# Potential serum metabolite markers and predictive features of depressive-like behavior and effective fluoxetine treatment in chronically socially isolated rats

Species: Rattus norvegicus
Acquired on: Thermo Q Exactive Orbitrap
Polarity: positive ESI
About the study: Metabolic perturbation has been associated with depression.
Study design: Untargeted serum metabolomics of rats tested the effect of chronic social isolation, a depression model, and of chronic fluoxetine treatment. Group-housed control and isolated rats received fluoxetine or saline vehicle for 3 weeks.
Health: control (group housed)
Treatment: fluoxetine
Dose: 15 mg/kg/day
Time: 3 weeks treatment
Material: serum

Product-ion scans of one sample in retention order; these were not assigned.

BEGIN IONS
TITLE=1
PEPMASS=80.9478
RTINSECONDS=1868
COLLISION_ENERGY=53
54.0343 100
53.9979 22
62.9150 5
58.0006 5
END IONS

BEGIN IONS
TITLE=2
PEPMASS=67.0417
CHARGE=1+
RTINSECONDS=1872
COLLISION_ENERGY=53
59.8605 100
END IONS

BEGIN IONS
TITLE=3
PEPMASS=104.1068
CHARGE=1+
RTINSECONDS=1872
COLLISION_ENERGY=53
103.7450 100
END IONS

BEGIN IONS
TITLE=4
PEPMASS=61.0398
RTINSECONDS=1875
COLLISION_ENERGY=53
61.0401 100
58.5848 2
END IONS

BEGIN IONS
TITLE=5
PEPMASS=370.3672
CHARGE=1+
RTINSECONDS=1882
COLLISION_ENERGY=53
370.3643 100
332.0204 90
222.2693 85
132.8923 81
END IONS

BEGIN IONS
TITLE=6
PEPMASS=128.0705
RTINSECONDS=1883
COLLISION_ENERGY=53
82.0656 100
78.2324 61
110.1554 57
57.9298 44
END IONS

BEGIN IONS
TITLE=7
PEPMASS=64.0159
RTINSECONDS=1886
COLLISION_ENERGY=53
64.0186 100
53.2268 84
50.8816 70
51.0487 69
61.8658 66
END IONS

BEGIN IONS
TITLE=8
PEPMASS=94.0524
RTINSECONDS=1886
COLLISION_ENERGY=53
60.7820 100
55.7597 89
74.0145 89
70.0192 88
71.5311 85
53.1933 77
END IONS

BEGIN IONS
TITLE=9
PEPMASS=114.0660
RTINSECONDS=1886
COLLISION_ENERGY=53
114.0665 100
94.7552 63
71.1818 60
80.7409 53
53.7900 42
END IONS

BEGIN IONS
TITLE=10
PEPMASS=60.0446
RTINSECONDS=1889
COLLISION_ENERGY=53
60.0448 100
54.9301 1
END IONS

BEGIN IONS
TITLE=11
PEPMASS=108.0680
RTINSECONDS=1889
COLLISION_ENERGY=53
74.6517 100
51.2028 74
END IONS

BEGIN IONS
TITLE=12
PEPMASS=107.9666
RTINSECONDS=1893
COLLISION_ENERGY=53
66.0139 100
102.1783 100
58.8195 96
85.9433 96
87.6002 95
60.8398 95
61.2393 94
57.4364 91
60.2617 84
END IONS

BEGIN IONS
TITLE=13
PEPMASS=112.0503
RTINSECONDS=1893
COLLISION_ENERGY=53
112.0511 100
95.0240 43
74.3291 32
87.1806 31
99.4175 31
102.3000 29
62.5175 28
72.5694 27
56.6412 27
83.7891 26
67.3828 25
55.6536 24
END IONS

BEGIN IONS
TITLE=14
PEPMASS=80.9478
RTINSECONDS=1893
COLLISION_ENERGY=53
54.0344 100
53.9979 15
61.3975 5
END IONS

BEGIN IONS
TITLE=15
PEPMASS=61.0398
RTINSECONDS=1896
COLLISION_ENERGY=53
61.0401 100
51.4366 2
52.7393 2
END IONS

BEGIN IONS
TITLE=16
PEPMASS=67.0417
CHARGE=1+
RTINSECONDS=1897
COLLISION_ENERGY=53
61.5020 100
56.7556 94
54.3250 93
57.3712 80
52.6710 77
END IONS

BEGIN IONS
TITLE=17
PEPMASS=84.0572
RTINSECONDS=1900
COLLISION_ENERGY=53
56.0499 100
68.8768 25
62.7842 23
END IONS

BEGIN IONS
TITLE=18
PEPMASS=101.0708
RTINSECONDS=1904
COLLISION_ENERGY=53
60.0448 100
58.0293 15
64.0677 12
END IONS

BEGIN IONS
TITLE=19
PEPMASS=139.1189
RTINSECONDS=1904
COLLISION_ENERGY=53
99.7610 100
105.4898 87
98.9398 86
93.8585 82
50.5921 75
END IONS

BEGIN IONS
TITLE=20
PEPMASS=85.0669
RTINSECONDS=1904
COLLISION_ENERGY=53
53.4111 100
59.2168 91
73.2534 90
63.7175 88
58.0692 86
END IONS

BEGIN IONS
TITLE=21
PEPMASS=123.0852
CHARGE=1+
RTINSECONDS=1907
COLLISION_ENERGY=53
123.0859 100
80.0496 17
96.0747 13
END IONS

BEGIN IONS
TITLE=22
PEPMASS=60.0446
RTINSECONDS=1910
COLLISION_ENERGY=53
60.0448 100
60.0812 30
END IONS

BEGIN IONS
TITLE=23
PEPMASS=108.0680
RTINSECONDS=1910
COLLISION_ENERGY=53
89.5507 100
56.0883 88
END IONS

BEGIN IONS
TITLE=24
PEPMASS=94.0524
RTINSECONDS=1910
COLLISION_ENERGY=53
82.3666 100
72.2975 100
54.0342 99
88.1636 85
58.4574 79
65.1322 77
END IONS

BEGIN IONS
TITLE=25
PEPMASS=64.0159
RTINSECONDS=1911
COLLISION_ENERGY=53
58.4943 100
END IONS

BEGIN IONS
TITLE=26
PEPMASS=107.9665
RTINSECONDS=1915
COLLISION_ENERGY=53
103.3712 100
99.3334 97
64.5521 87
END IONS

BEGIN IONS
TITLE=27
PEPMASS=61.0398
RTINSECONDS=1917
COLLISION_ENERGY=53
61.0401 100
50.2957 2
54.4555 2
52.3008 2
END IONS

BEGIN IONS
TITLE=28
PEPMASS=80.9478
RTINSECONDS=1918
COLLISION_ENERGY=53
54.0343 100
53.9979 18
74.9989 5
END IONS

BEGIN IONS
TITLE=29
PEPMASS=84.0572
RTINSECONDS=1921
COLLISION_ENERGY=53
56.0498 100
70.5154 37
53.8021 32
END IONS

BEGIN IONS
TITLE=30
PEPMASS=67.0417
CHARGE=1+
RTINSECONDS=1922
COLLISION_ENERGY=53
62.6646 100
54.1310 93
65.3236 79
59.4727 76
END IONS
